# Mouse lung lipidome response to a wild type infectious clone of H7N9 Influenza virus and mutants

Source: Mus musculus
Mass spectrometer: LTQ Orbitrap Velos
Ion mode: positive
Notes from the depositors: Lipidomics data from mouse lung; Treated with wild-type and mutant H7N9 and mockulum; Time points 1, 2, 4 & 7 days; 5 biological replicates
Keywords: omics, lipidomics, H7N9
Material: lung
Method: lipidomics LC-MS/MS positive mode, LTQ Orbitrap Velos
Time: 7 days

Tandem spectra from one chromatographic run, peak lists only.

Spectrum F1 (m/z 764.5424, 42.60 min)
183.9794 (7), 284.3255 (9), 372.3367 (10), 374.3056 (9), 401.4230 (15), 506.0878 (8), 530.4343 (9), 575.4293 (27), 579.6162 (100), 592.5488 (51), 623.6196 (39), 624.8147 (7), 644.8326 (8), 683.6846 (9), 721.5449 (15), 729.1384 (8), 746.5215 (91), 747.5208 (18)

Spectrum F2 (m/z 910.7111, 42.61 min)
282.1373 (14), 431.1522 (31), 592.2596 (14), 595.5569 (16), 650.5077 (57), 726.5493 (14), 780.4153 (18), 791.5753 (100), 807.5566 (19), 811.6672 (48), 851.6134 (48), 857.9172 (26), 862.3243 (25), 867.0657 (20), 878.6548 (15), 892.5592 (85), 893.1733 (15), 893.8027 (27)

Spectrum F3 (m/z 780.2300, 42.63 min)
113.0670 (3), 125.0004 (5), 159.9660 (3), 184.0734 (100), 185.0774 (10), 210.1606 (3), 256.2168 (3), 257.7258 (3), 302.2497 (3), 357.0741 (4), 435.9486 (3), 506.6937 (3), 516.4882 (3), 545.2244 (4), 620.4254 (4), 629.5930 (3), 680.8994 (4), 719.1588 (3)

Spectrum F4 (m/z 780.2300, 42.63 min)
183.9738 (11), 283.0016 (6), 357.0209 (9), 371.1192 (6), 372.0453 (7), 373.1350 (13), 431.0664 (13), 433.1803 (7), 447.1034 (10), 448.1432 (7), 449.1689 (8), 504.1917 (6), 505.1582 (20), 506.1203 (13), 507.1273 (20), 744.4465 (21), 745.1851 (100), 762.5215 (9)

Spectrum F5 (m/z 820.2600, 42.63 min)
95.0854 (3), 109.9524 (2), 117.0669 (2), 159.1142 (2), 176.9891 (3), 184.0731 (61), 192.1984 (2), 195.0026 (100), 275.3239 (2), 279.9920 (3), 339.2878 (7), 440.8937 (3), 552.1223 (2), 625.5179 (11), 642.2728 (2), 647.4993 (10), 648.4965 (4), 754.4353 (2)

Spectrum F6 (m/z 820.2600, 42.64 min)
184.0493 (5), 195.0047 (12), 339.2920 (3), 549.5522 (5), 575.5511 (8), 576.6832 (3), 599.6040 (4), 600.5686 (7), 602.5690 (11), 625.5468 (65), 626.6335 (10), 634.6724 (5), 635.5939 (6), 647.6018 (100), 648.5494 (56), 665.6713 (5), 801.7261 (3), 802.5991 (4)

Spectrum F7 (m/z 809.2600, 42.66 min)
183.9672 (20), 281.0648 (11), 283.1073 (11), 343.2534 (14), 357.1833 (12), 373.2268 (18), 374.1512 (15), 431.3644 (14), 432.1992 (16), 448.3310 (14), 506.2106 (31), 507.2224 (17), 508.0652 (22), 623.6262 (43), 624.6155 (100), 637.6183 (36), 745.4424 (13), 746.2134 (55)

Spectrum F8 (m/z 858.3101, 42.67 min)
100.1121 (37), 120.9660 (19), 159.9737 (7), 177.0748 (7), 184.0731 (100), 188.0710 (6), 207.9977 (81), 283.0193 (40), 352.2528 (6), 354.2090 (7), 366.9315 (6), 441.9603 (7), 570.7668 (6), 576.5161 (7), 651.5246 (17), 673.5145 (33), 678.3580 (6), 771.4874 (26)

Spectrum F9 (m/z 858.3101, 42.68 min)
207.9426 (5), 282.9791 (9), 524.3521 (8), 597.4453 (4), 598.5934 (6), 599.6639 (5), 622.6338 (5), 623.4685 (6), 651.6116 (7), 652.5009 (13), 660.5323 (6), 666.4813 (6), 673.4473 (100), 770.5349 (9), 771.5962 (24), 822.5635 (6), 839.6508 (6), 840.6873 (22)

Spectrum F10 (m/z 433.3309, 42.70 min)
85.0845 (28), 99.1323 (13), 127.0288 (57), 140.9967 (63), 148.9342 (35), 210.9592 (5), 275.0154 (94), 289.0471 (100), 293.1328 (19), 307.1159 (21), 318.8945 (6), 320.8903 (48), 322.8528 (33), 342.9554 (7), 344.1283 (5), 345.0107 (16), 415.3936 (11), 416.3731 (3)

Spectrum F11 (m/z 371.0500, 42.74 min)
129.0072 (2), 147.0434 (2), 195.0450 (9), 241.1936 (3), 259.1736 (11), 295.0255 (4), 311.0397 (3), 329.0406 (33), 353.1157 (9), 354.3205 (2), 355.1092 (100), 355.9071 (3)

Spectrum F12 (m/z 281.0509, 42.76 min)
105.0157 (5), 111.1245 (4), 123.1658 (4), 137.0544 (3), 150.9743 (3), 193.2169 (6), 195.0849 (3), 205.1875 (5), 207.1745 (12), 221.1489 (11), 223.2186 (7), 235.2886 (4), 239.1483 (8), 245.2695 (12), 253.1877 (4), 262.2545 (5), 263.2228 (100), 265.1019 (7)

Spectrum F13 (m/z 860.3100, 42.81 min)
208.0168 (4), 341.2382 (4), 562.4125 (5), 599.7335 (8), 600.5149 (16), 607.6530 (4), 674.5718 (9), 675.5919 (71), 688.6476 (5), 756.1200 (4), 762.4877 (3), 772.5885 (7), 773.6080 (9), 801.9121 (11), 802.5782 (100), 841.7253 (9), 842.6569 (11), 843.6040 (6)

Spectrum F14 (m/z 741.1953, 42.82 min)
309.0566 (15), 391.1832 (15), 433.2975 (13), 523.3483 (21), 569.6665 (14), 599.6588 (18), 600.5646 (48), 611.1375 (14), 640.6865 (12), 643.5624 (80), 660.9855 (14), 663.5549 (18), 664.4673 (13), 681.5740 (45), 682.5875 (38), 696.5637 (15), 722.4723 (31), 723.5784 (100)

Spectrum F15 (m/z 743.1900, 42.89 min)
184.1513 (3), 195.0135 (6), 382.2883 (30), 383.2729 (29), 423.2714 (3), 524.2186 (3), 549.6150 (5), 571.6362 (13), 589.7963 (4), 601.6299 (29), 602.5850 (100), 603.4713 (3), 645.6495 (5), 679.7008 (4), 684.5984 (3), 724.6301 (11), 725.6439 (23), 726.5125 (3)

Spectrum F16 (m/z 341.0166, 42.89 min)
91.0576 (1), 324.9871 (37), 341.0181 (100)

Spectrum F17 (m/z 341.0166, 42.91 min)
123.1475 (3), 125.0294 (3), 137.0828 (5), 197.0645 (3), 229.1327 (3), 254.2164 (3), 265.2854 (5), 266.2084 (3), 267.0659 (5), 281.3068 (14), 285.1779 (6), 295.2764 (5), 299.2824 (5), 305.3314 (4), 322.3271 (8), 323.2681 (23), 324.9684 (100), 325.9380 (22)

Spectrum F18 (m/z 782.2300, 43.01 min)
183.9693 (39), 283.0556 (12), 373.1816 (10), 433.0953 (7), 449.1335 (7), 506.1185 (8), 507.1388 (17), 508.1496 (8), 509.1214 (16), 641.6230 (30), 746.5675 (16), 747.2747 (100), 763.6227 (9), 764.5745 (15)

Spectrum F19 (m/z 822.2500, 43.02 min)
184.0206 (35), 371.1270 (12), 433.3357 (12), 459.3432 (13), 483.2346 (14), 496.4501 (15), 575.5859 (52), 627.6292 (16), 637.3779 (41), 647.6904 (15), 648.6108 (23), 649.5396 (86), 650.5621 (23), 667.6143 (11), 763.5728 (21), 803.7170 (50), 804.5725 (100), 805.8663 (12)

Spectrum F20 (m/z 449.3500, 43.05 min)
85.1068 (28), 86.1051 (12), 99.0567 (17), 100.1019 (12), 141.0546 (69), 142.0803 (53), 143.0288 (11), 149.0229 (3), 150.0034 (3), 151.0012 (2), 289.1096 (39), 290.1242 (93), 291.1168 (100), 308.1485 (14), 309.1598 (18), 313.2965 (6), 431.4225 (4), 433.1392 (3)

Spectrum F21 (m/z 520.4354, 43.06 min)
169.0631 (7), 281.0092 (22), 282.0429 (43), 365.2311 (15), 390.3815 (7), 415.0291 (7), 416.0480 (9), 423.3942 (13), 430.1079 (22), 446.4188 (8), 457.4012 (24), 461.3757 (7), 462.4280 (7), 475.2633 (100), 484.5747 (12), 502.4794 (83), 503.4272 (80), 504.1866 (61)

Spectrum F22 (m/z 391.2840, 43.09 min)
71.0997 (12), 113.0868 (31), 148.9523 (96), 166.9653 (18), 260.9590 (21), 279.0990 (100), 373.3636 (7)

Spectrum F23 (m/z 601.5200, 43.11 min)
163.0720 (9), 175.1530 (6), 177.0910 (6), 239.2246 (7), 245.1497 (7), 263.1756 (20), 265.2140 (25), 289.2659 (6), 313.2680 (28), 314.2374 (47), 315.2533 (30), 319.2411 (22), 321.2921 (7), 345.2683 (28), 527.5304 (14), 545.4811 (7), 583.5263 (9), 601.5276 (100)

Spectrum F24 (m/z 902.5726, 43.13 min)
286.9201 (33), 455.4022 (19), 456.3282 (21), 470.3883 (19), 601.6831 (19), 603.5646 (30), 618.2176 (12), 647.1027 (12), 717.8627 (29), 791.5570 (45), 792.6973 (17), 815.4470 (41), 828.7345 (15), 842.5718 (21), 843.5907 (17), 844.6068 (30), 884.4801 (100), 885.5430 (27)

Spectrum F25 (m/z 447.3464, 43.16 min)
85.1025 (14), 99.0768 (14), 141.0753 (64), 148.9458 (3), 289.0504 (100), 307.1482 (17)

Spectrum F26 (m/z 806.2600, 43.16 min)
281.0479 (38), 282.0486 (14), 283.0610 (23), 371.0083 (19), 372.1100 (26), 373.1527 (32), 429.1419 (24), 430.1026 (21), 431.1203 (45), 445.2746 (25), 446.2183 (18), 447.1937 (19), 503.1732 (25), 504.2330 (43), 505.1456 (100), 521.1861 (20), 742.5924 (20), 743.3433 (82)

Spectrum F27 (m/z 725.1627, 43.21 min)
362.2710 (12), 363.2678 (11), 364.2957 (22), 365.2256 (30), 389.0647 (11), 479.3092 (13), 599.6252 (33), 626.6804 (16), 627.6162 (90), 665.4866 (46), 666.4612 (87), 667.5450 (15), 679.5575 (15), 680.4901 (18), 681.2845 (15), 706.5867 (16), 707.4519 (100), 708.3530 (12)

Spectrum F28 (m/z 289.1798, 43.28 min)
106.0766 (19), 107.0094 (12), 114.1318 (6), 153.0150 (4), 171.2206 (4), 177.0234 (4), 191.2281 (3), 229.0050 (20), 231.0809 (18), 233.0988 (6), 245.0739 (5), 246.1712 (4), 247.2571 (11), 253.1920 (5), 261.2553 (7), 271.2596 (100), 272.2934 (8), 272.9993 (10)

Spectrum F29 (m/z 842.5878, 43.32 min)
625.5427 (100), 657.5992 (13)

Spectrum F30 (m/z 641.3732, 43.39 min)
194.9712 (100), 297.0768 (5), 301.2557 (6), 341.3492 (14), 355.2134 (5), 356.2023 (3), 397.4863 (3), 456.3658 (10), 525.0182 (4), 577.4575 (4), 578.5862 (10), 581.3958 (4), 583.3232 (6), 595.7571 (10), 606.5339 (5), 622.7022 (12), 623.5182 (12), 624.5526 (10)

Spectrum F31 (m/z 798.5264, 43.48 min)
183.9679 (40), 496.3968 (11), 599.5563 (30), 602.8514 (4), 603.7037 (9), 613.5400 (45), 625.5399 (6), 626.6117 (100), 657.5352 (29), 737.6788 (6), 739.5093 (11), 740.6410 (4), 753.7686 (6), 754.7070 (5), 762.5634 (8), 767.1897 (5), 780.6151 (98), 781.5988 (5)

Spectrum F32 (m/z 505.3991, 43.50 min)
147.0732 (9), 151.1980 (6), 209.1319 (6), 222.9318 (9), 281.0000 (40), 281.8662 (12), 282.9660 (56), 284.1108 (6), 340.9363 (17), 343.1254 (8), 417.0634 (11), 424.2792 (6), 431.3627 (8), 459.6646 (15), 460.3392 (100), 486.7797 (10), 487.4939 (19), 488.3250 (8)

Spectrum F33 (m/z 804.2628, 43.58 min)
117.9467 (5), 149.0450 (5), 184.0732 (100), 223.0649 (10), 279.8109 (6), 281.0523 (8), 285.0097 (6), 299.0626 (8), 338.2813 (6), 355.0699 (31), 359.0267 (14), 449.9918 (5), 484.6531 (5), 502.7643 (6), 503.1503 (5), 606.1348 (6), 630.8826 (6), 663.4883 (11)

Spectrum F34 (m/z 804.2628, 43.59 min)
184.1405 (5), 223.0735 (7), 267.0244 (7), 281.0386 (49), 297.0799 (15), 341.0126 (14), 355.0954 (43), 371.1151 (64), 389.0754 (10), 429.1034 (58), 445.1052 (54), 503.1312 (100), 519.1429 (30), 619.6412 (9), 739.9941 (6), 741.1625 (69), 761.6649 (5), 786.6095 (9)

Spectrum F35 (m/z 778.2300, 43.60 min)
184.0495 (32), 281.0808 (10), 340.9420 (6), 355.0875 (8), 371.1163 (15), 372.0851 (11), 373.0956 (16), 429.1568 (18), 430.3520 (8), 431.1442 (14), 445.1241 (7), 447.1487 (14), 503.1130 (12), 504.1139 (16), 505.1808 (33), 520.8582 (9), 742.5656 (29), 743.2131 (100)

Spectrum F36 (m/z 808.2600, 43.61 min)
184.1446 (12), 282.0746 (4), 357.1246 (7), 358.2223 (4), 373.2354 (6), 431.2182 (6), 433.0694 (4), 447.2233 (9), 505.1714 (7), 506.1700 (6), 507.2089 (12), 522.2373 (5), 623.5573 (100), 667.5801 (16), 710.5896 (4), 745.2628 (18), 789.5688 (9), 790.6350 (9)

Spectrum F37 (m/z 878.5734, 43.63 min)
287.0595 (14), 599.6256 (12), 634.6440 (9), 693.5809 (58), 694.5896 (8), 737.5995 (12), 755.9622 (8), 791.5308 (100), 792.5035 (31), 793.6531 (44), 794.8199 (8), 797.9740 (9), 818.6555 (15), 819.7417 (11), 820.6609 (12), 860.6146 (51), 861.6609 (25), 878.5662 (48)

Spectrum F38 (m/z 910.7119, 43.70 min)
283.0444 (29), 430.1366 (19), 432.1934 (25), 595.5957 (25), 604.4420 (20), 628.6810 (26), 648.5607 (38), 650.5901 (100), 651.6721 (29), 725.6545 (73), 791.6183 (83), 823.5789 (58), 847.5988 (25), 850.6036 (23), 851.4921 (40), 875.4583 (35), 892.7589 (48), 893.7139 (49)

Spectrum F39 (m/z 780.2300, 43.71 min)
124.9998 (3), 184.0732 (100), 185.0771 (13), 227.0496 (2), 447.3398 (3), 639.4991 (4)

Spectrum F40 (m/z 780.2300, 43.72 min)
184.0186 (77), 185.0192 (15), 357.0971 (11), 392.2954 (12), 431.1383 (14), 448.1938 (9), 505.1326 (19), 506.2384 (12), 507.1911 (22), 523.1843 (10), 563.5511 (32), 639.5427 (51), 721.5414 (26), 735.6254 (21), 745.0515 (100), 761.5822 (9), 762.4698 (29), 763.4401 (11)

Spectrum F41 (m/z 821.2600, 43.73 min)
195.0348 (10), 221.9234 (90), 433.2156 (11), 576.5267 (31), 577.5302 (24), 602.5453 (8), 603.5646 (18), 604.5717 (9), 621.5363 (37), 622.5305 (21), 626.6273 (15), 647.5503 (13), 648.5480 (100), 649.5276 (33), 719.5625 (32), 720.5061 (21), 761.5464 (8), 803.7247 (15)

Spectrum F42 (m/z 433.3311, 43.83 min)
85.0834 (30), 99.0498 (15), 127.0832 (66), 141.0794 (69), 148.9767 (25), 209.0281 (5), 211.0462 (5), 275.0895 (98), 289.0957 (100), 293.1508 (26), 307.2320 (21), 319.0013 (8), 320.9251 (56), 322.9157 (45), 345.0904 (4), 370.3149 (4), 415.3212 (10), 416.3112 (6)

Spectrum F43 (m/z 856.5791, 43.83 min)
91.0545 (3), 109.9911 (2), 119.0845 (3), 120.9664 (4), 184.0732 (28), 187.1337 (3), 198.9389 (2), 207.9978 (19), 305.9812 (8), 414.7073 (3), 428.2383 (2), 434.1720 (3), 457.1639 (2), 465.2322 (7), 485.2043 (13), 649.5070 (2), 671.4975 (9), 769.4732 (100)

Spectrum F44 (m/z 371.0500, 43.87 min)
111.0868 (2), 128.9755 (11), 147.0306 (10), 195.0092 (22), 203.1658 (2), 241.2027 (8), 259.1426 (32), 268.2605 (3), 269.0136 (3), 294.9504 (14), 311.0934 (10), 313.0320 (3), 325.2516 (3), 326.2748 (3), 328.9601 (100), 329.8556 (5), 353.0327 (27), 355.0687 (46)

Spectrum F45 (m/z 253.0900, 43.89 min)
125.0542 (4), 127.1265 (3), 147.1058 (5), 151.1228 (4), 155.0441 (3), 163.1965 (3), 169.0258 (8), 171.1891 (5), 177.1259 (3), 193.0824 (12), 195.0673 (61), 197.1030 (8), 207.1851 (12), 210.9971 (74), 217.2754 (25), 225.1859 (7), 235.2018 (100), 236.2049 (6)

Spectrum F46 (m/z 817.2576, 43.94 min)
97.0973 (2), 184.0733 (100), 185.0771 (6), 193.0365 (5), 195.0025 (3), 198.9742 (77), 216.9852 (6), 327.2330 (2), 376.2211 (2), 384.8897 (2), 404.8284 (3), 427.2859 (3), 535.2446 (5), 590.3771 (2), 598.5105 (2), 643.9724 (3), 645.5023 (3), 799.4827 (3)

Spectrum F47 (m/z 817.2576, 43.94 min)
184.0361 (34), 198.8459 (36), 341.3477 (15), 535.3092 (11), 537.4742 (7), 583.5620 (8), 599.5485 (39), 600.5835 (38), 624.5610 (12), 630.6035 (9), 631.5992 (44), 632.6158 (100), 645.5404 (23), 676.5916 (8), 743.5168 (6), 757.5524 (7), 798.7368 (17), 799.6960 (19)

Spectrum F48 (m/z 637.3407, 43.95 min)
147.1169 (7), 161.0363 (7), 225.0674 (10), 243.0182 (13), 255.0781 (14), 281.1303 (25), 293.1299 (6), 311.1408 (31), 319.0497 (6), 337.0242 (6), 337.1931 (14), 367.2035 (36), 375.1122 (12), 385.2139 (12), 393.0877 (6), 431.1747 (100), 525.1769 (6), 637.3420 (48)

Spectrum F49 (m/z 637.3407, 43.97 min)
215.0993 (3), 229.0812 (6), 281.1516 (3), 285.1543 (6), 297.0824 (15), 311.1591 (5), 337.2410 (5), 353.1890 (23), 367.1879 (11), 375.1130 (41), 376.1321 (6), 385.2935 (4), 417.2747 (4), 431.1713 (100), 432.1790 (11), 581.2733 (32), 618.5839 (3), 619.5305 (5)

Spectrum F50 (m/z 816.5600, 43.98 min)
183.9904 (9), 198.9156 (7), 341.2469 (5), 477.4021 (5), 599.5422 (39), 624.5619 (3), 629.6174 (5), 630.7511 (4), 631.5995 (100), 632.3029 (3), 639.5485 (5), 645.5610 (2), 780.6288 (2), 798.6156 (9), 799.5719 (4), 816.5642 (7)

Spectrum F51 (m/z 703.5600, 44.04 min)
184.0120 (100), 185.0073 (24), 186.0062 (12), 685.5836 (18)

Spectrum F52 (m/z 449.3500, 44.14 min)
85.0797 (20), 99.0770 (16), 100.1329 (10), 141.0397 (61), 142.0578 (48), 143.0172 (13), 148.9091 (5), 149.9652 (4), 289.1569 (38), 290.1311 (89), 291.0860 (100), 307.1246 (5), 308.1431 (18), 309.1517 (21), 313.3134 (4), 393.1813 (3), 404.3140 (4), 431.3087 (12)

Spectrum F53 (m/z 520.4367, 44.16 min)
155.1005 (10), 169.1086 (7), 282.0458 (9), 419.3411 (10), 421.2724 (9), 439.1541 (19), 441.2773 (10), 447.3214 (14), 457.2844 (21), 460.2987 (20), 461.4014 (7), 462.2685 (9), 475.2756 (100), 476.1085 (8), 501.6573 (12), 502.4352 (81), 503.4579 (67), 504.2815 (16)

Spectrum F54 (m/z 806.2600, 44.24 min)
184.0547 (41), 355.0789 (17), 357.0693 (19), 371.1442 (22), 372.0825 (19), 429.1738 (18), 430.1371 (20), 431.0681 (23), 447.1625 (19), 504.2496 (23), 505.1210 (38), 621.6626 (100), 665.4951 (51), 701.5319 (19), 724.6138 (17), 743.1422 (63), 787.7533 (44), 788.5941 (89)

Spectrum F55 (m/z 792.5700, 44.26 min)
437.1848 (19), 463.2219 (5), 575.5487 (100), 605.6240 (5), 606.5582 (8), 607.6075 (45), 621.5800 (2), 651.5610 (15), 729.1548 (5), 747.6461 (2), 774.5930 (4), 775.5723 (3)

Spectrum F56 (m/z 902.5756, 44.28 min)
286.9423 (30), 455.4022 (19), 456.3980 (14), 470.5435 (11), 603.6588 (26), 642.5182 (16), 717.6035 (16), 815.5103 (80), 816.6116 (16), 817.5208 (100), 818.4628 (14), 842.7059 (20), 843.6161 (12), 844.5002 (21), 866.4843 (12), 884.5934 (68), 885.6013 (15), 902.5890 (59)

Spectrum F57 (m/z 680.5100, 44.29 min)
124.9998 (3), 184.0733 (100), 185.0770 (27), 186.0777 (13)

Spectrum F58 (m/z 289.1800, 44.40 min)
83.1069 (6), 106.1148 (14), 107.0413 (14), 109.0876 (7), 149.1479 (6), 177.1124 (6), 179.0920 (9), 189.1104 (11), 191.1506 (9), 193.1247 (5), 195.1227 (6), 215.1848 (7), 227.1073 (7), 230.1353 (10), 243.1720 (14), 244.1866 (10), 271.2340 (100), 272.2384 (10)

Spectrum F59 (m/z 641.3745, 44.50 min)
194.9051 (100), 281.9946 (4), 341.3977 (7), 453.4404 (4), 456.4115 (5), 495.4574 (8), 517.5084 (49), 535.6304 (4), 543.4828 (4), 560.3876 (6), 564.2183 (4), 578.6110 (5), 581.4243 (4), 583.5107 (4), 585.4208 (4), 596.3533 (7), 623.3207 (23), 624.5012 (10)

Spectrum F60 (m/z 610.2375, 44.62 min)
104.1070 (47), 105.1106 (9), 149.0449 (15), 184.0731 (100), 185.0766 (17), 186.0773 (5), 221.0840 (26), 237.0781 (5), 239.0943 (12), 281.0506 (13), 285.0099 (28), 299.0620 (18), 344.9796 (4), 355.0697 (98), 400.9839 (11), 415.0382 (7), 418.9925 (5), 591.4570 (9)

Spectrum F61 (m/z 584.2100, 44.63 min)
237.0613 (18), 238.0886 (5), 239.0545 (10), 313.1199 (2), 373.1287 (5), 535.1657 (100)

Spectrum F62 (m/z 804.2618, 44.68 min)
184.0092 (95), 281.0129 (52), 297.0334 (19), 341.0083 (18), 355.0167 (54), 371.0575 (59), 429.0949 (75), 444.2927 (18), 445.1404 (59), 503.0994 (100), 519.1981 (41), 605.6616 (16), 619.5587 (55), 663.5774 (22), 741.1011 (79), 745.5400 (18), 785.6382 (25), 786.6008 (71)

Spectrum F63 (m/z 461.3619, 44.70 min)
83.0918 (13), 85.0946 (40), 99.1131 (48), 113.1471 (3), 141.0350 (87), 148.9762 (14), 155.0317 (48), 166.9592 (7), 289.0218 (100), 302.0731 (4), 303.1197 (72), 307.1444 (85), 321.1599 (80), 322.1444 (2), 416.1350 (2), 443.4106 (6)

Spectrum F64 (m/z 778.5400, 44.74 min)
183.9809 (40), 359.2256 (2), 361.2471 (44), 390.3526 (4), 418.2856 (100), 419.2361 (3), 420.2531 (3), 492.3217 (6), 538.3964 (7), 583.5658 (6), 637.4998 (3), 719.5103 (3), 743.2645 (5), 760.5797 (72), 761.5559 (3)

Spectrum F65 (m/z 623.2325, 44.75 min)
217.1296 (14), 235.0154 (15), 291.1292 (14), 292.1677 (14), 313.3679 (24), 337.3131 (18), 371.0592 (48), 372.1882 (100), 446.2240 (21), 559.6855 (20), 563.4690 (13), 565.8045 (14), 567.2772 (48), 577.5997 (25), 578.5795 (20), 604.7781 (29), 605.5060 (48), 606.3785 (16)

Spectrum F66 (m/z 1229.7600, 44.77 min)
529.3096 (19), 647.4933 (16), 665.7168 (31), 735.4186 (26), 780.3976 (27), 857.3704 (30), 915.7400 (18), 936.9724 (21), 938.7365 (100), 950.7648 (20), 972.8965 (17), 1057.9860 (17), 1092.0150 (39), 1142.5754 (29), 1169.7682 (23), 1182.6655 (27), 1184.0890 (22), 1211.8828 (91)

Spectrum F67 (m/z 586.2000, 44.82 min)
237.0791 (67), 238.0796 (44), 239.0757 (100), 240.0770 (23), 241.0719 (17), 312.0999 (2), 313.0962 (7), 314.0958 (2), 315.0929 (2)

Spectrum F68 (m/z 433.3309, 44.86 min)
85.1013 (34), 127.0919 (58), 141.0595 (74), 148.9838 (20), 210.9047 (4), 275.1174 (100), 289.0905 (89), 293.1708 (28), 307.2209 (20), 313.3131 (4), 319.0283 (5), 320.9596 (48), 322.9013 (29), 345.0708 (7), 370.2735 (5), 373.1427 (4), 415.3615 (16), 416.4062 (4)

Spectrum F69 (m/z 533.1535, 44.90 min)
135.9838 (6), 137.1327 (6), 148.0650 (5), 163.0605 (11), 217.0686 (5), 221.0839 (11), 225.0426 (18), 237.0794 (100), 239.0909 (6), 281.0493 (6), 282.1468 (5), 311.0986 (47), 313.8072 (6), 355.0691 (6), 375.1742 (7), 406.8768 (5), 414.4696 (5), 515.4677 (6)

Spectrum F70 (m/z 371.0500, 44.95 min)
116.9681 (15), 159.0147 (3), 192.8973 (3), 195.0359 (100), 268.9497 (8), 310.9969 (10), 329.0075 (11), 353.0439 (4), 371.0546 (7)

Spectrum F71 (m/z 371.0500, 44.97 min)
128.9556 (9), 147.0074 (8), 160.9706 (2), 194.9608 (24), 241.0344 (11), 259.0854 (36), 268.7394 (8), 286.9232 (2), 294.9402 (10), 310.9699 (7), 325.1999 (4), 326.2858 (4), 328.9603 (100), 330.0414 (3), 352.2234 (4), 353.0196 (21), 354.0291 (3), 355.0036 (46)

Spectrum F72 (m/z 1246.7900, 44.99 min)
525.4640 (23), 549.5339 (31), 719.6623 (19), 791.4773 (19), 906.1788 (27), 930.8463 (18), 939.9629 (31), 961.3805 (21), 1020.3613 (18), 1110.4646 (17), 1111.8574 (21), 1136.0544 (23), 1143.4935 (19), 1157.3743 (45), 1161.8746 (21), 1185.1979 (30), 1229.0475 (19), 1246.7928 (100)

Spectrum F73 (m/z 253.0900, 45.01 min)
121.1173 (3), 123.1507 (5), 151.1517 (3), 153.1586 (5), 163.1272 (3), 169.0236 (6), 177.1494 (5), 181.1353 (3), 193.0827 (12), 195.0536 (63), 196.1636 (3), 197.2208 (10), 207.2200 (6), 211.0692 (100), 217.1624 (19), 225.2640 (5), 235.2365 (89), 236.1429 (6)

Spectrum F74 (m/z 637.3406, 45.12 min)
281.0594 (3), 311.1321 (4), 319.0247 (2), 337.2083 (4), 353.1640 (7), 367.1625 (11), 375.1006 (42), 376.1509 (3), 385.1875 (5), 417.2444 (4), 431.1629 (100), 432.1354 (12), 581.2638 (24), 605.3391 (2), 619.4429 (3), 637.3422 (33)
